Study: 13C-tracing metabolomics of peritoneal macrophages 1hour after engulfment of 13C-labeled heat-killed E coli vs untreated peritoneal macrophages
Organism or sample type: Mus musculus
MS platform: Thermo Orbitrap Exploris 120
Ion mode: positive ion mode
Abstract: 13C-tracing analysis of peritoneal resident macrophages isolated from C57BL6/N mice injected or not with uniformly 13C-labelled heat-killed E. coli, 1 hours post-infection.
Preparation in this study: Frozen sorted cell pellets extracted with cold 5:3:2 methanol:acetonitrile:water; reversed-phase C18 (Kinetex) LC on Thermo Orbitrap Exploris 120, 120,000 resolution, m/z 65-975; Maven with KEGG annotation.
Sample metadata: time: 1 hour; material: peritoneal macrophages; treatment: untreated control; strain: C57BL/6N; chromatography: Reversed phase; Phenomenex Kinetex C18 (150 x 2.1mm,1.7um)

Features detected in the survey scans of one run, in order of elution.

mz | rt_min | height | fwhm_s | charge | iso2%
542.427 | 2.47 | 1.2e6 | 1 | 1 | -
547.382 | 2.47 | 9.0e5 | 1 | 1 | -
226.951 | 2.47 | 3.2e5 | 19 | - | -
575.886 | 2.47 | 1.9e5 | 2 | 2 | -
110.522 | 2.47 | 1.5e5 | 1 | - | -
573.409 | 2.47 | 1.2e5 | 2 | - | -
82.053 | 2.47 | 1.0e5 | 48 | - | -
788.520 | 2.47 | 8.4e4 | 16 | 1 | -
507.329 | 2.48 | 1.0e6 | 2 | 1 | -
463.303 | 2.48 | 9.1e5 | 2 | 1 | -
502.374 | 2.48 | 6.3e5 | 2 | 1 | -
578.364 | 2.48 | 8.9e4 | 1 | - | -
783.069 | 2.48 | 5.7e4 | 11 | - | -
394.840 | 2.48 | 5.7e4 | 4 | - | -
498.400 | 2.48 | 1.2e6 | 2 | 1 | 5
503.356 | 2.48 | 8.8e5 | 2 | 1 | -
458.348 | 2.48 | 4.6e5 | 2 | 1 | -
553.873 | 2.48 | 2.6e5 | 2 | 2 | -
414.321 | 2.48 | 2.5e5 | 2 | 1 | -
551.395 | 2.48 | 1.9e5 | 2 | - | -
527.403 | 2.48 | 1.8e5 | 3 | 2 | -
111.522 | 2.48 | 1.4e5 | 6 | - | -
499.347 | 2.48 | 9.3e4 | 2 | - | -
328.321 | 2.48 | 8.1e4 | 3 | - | -
486.379 | 2.48 | 6.1e4 | 1 | - | -
419.277 | 2.49 | 7.3e5 | 2 | 1 | -
507.272 | 2.49 | 4.0e5 | 2 | 1 | -
375.251 | 2.49 | 2.9e5 | 2 | 1 | -
530.348 | 2.49 | 2.2e5 | 1 | 1 | -
502.317 | 2.49 | 1.9e5 | 2 | - | -
485.290 | 2.49 | 1.4e5 | 1 | - | -
214.217 | 2.49 | 1.2e5 | 2 | - | -
556.351 | 2.49 | 1.1e5 | 1 | - | -
528.332 | 2.49 | 9.2e4 | 1 | - | -
442.353 | 2.49 | 7.5e4 | 2 | - | -
526.432 | 2.49 | 7.4e4 | 1 | - | -
706.585 | 2.49 | 5.7e4 | 4 | - | -
454.374 | 2.49 | 8.2e5 | 2 | 1 | -
190.135 | 2.49 | 5.5e5 | 1 | - | -
531.860 | 2.49 | 3.2e5 | 2 | 2 | -
529.881 | 2.49 | 2.5e5 | 3 | 2 | -
534.338 | 2.49 | 1.5e5 | 2 | 2 | -
482.405 | 2.49 | 6.6e4 | 1 | - | -
340.394 | 2.50 | 3.0e5 | 3 | 1 | -
529.382 | 2.50 | 2.2e5 | 2 | - | -
636.424 | 2.50 | 1.1e5 | 4 | 1 | -
370.295 | 2.50 | 9.4e4 | 2 | - | -
363.251 | 2.50 | 7.1e4 | 1 | - | -
112.520 | 2.50 | 7.0e4 | 2 | - | -
415.303 | 2.50 | 7.7e5 | 2 | 1 | -
509.847 | 2.50 | 3.8e5 | 2 | 2 | -
410.348 | 2.50 | 3.4e5 | 2 | 1 | -
507.369 | 2.50 | 2.4e5 | 2 | - | -
512.325 | 2.50 | 1.6e5 | 2 | 2 | -
670.947 | 2.50 | 6.5e4 | 7 | 2 | -
438.379 | 2.50 | 6.4e4 | 1 | - | -
692.960 | 2.50 | 6.4e4 | 2 | 2 | -
124.087 | 2.51 | 9.8e5 | 1 | - | -
371.277 | 2.51 | 7.8e5 | 2 | 1 | -
99.056 | 2.51 | 7.2e5 | 1 | - | -
111.092 | 2.51 | 6.5e5 | 1 | - | -
101.071 | 2.51 | 6.0e5 | 1 | - | -
112.087 | 2.51 | 4.9e5 | 1 | - | -
366.321 | 2.51 | 2.5e5 | 2 | - | -
349.295 | 2.51 | 1.1e5 | 2 | - | -
443.240 | 2.51 | 1.0e5 | 2 | - | -
485.113 | 2.51 | 4.8e5 | 2 | 1 | 19
487.834 | 2.51 | 4.0e5 | 2 | 2 | -
463.131 | 2.51 | 3.0e5 | 2 | 1 | 19
485.356 | 2.51 | 2.7e5 | 2 | 2 | -
445.120 | 2.51 | 2.3e5 | 2 | - | -
490.311 | 2.51 | 2.2e5 | 2 | 2 | -
480.157 | 2.51 | 1.6e5 | 1 | 1 | -
371.101 | 2.51 | 9.8e4 | 2 | - | -
648.933 | 2.51 | 8.5e4 | 3 | - | -
350.326 | 2.51 | 7.1e4 | 2 | - | -
754.062 | 2.51 | 6.9e4 | 17 | - | -
394.353 | 2.51 | 6.8e4 | 2 | - | -
297.082 | 2.51 | 6.1e4 | 1 | - | -
327.251 | 2.52 | 8.2e5 | 2 | 1 | -
507.868 | 2.52 | 2.0e5 | 3 | 2 | -
305.269 | 2.52 | 1.7e5 | 2 | - | -
322.295 | 2.52 | 1.6e5 | 2 | - | -
505.390 | 2.52 | 1.1e5 | 3 | 2 | -
465.820 | 2.52 | 3.8e5 | 2 | 2 | -
463.343 | 2.52 | 2.6e5 | 2 | 2 | -
468.298 | 2.52 | 2.0e5 | 2 | 2 | -
443.298 | 2.52 | 7.3e4 | 3 | - | -
646.456 | 2.52 | 6.8e4 | 4 | - | -
283.224 | 2.52 | 2.4e5 | 1 | - | -
110.522 | 2.52 | 1.1e5 | 3 | - | -
270.279 | 2.52 | 9.2e4 | 1 | - | -
602.429 | 2.53 | 1.1e5 | 3 | - | -
626.920 | 2.53 | 9.7e4 | 5 | 2 | -
864.626 | 2.53 | 6.3e4 | 2 | - | -
443.807 | 2.53 | 4.3e5 | 2 | 2 | -
446.285 | 2.53 | 2.1e5 | 2 | 2 | -
604.907 | 2.53 | 1.5e5 | 3 | 2 | -
228.232 | 2.53 | 1.0e5 | 2 | - | -
424.272 | 2.54 | 1.9e5 | 2 | 2 | -
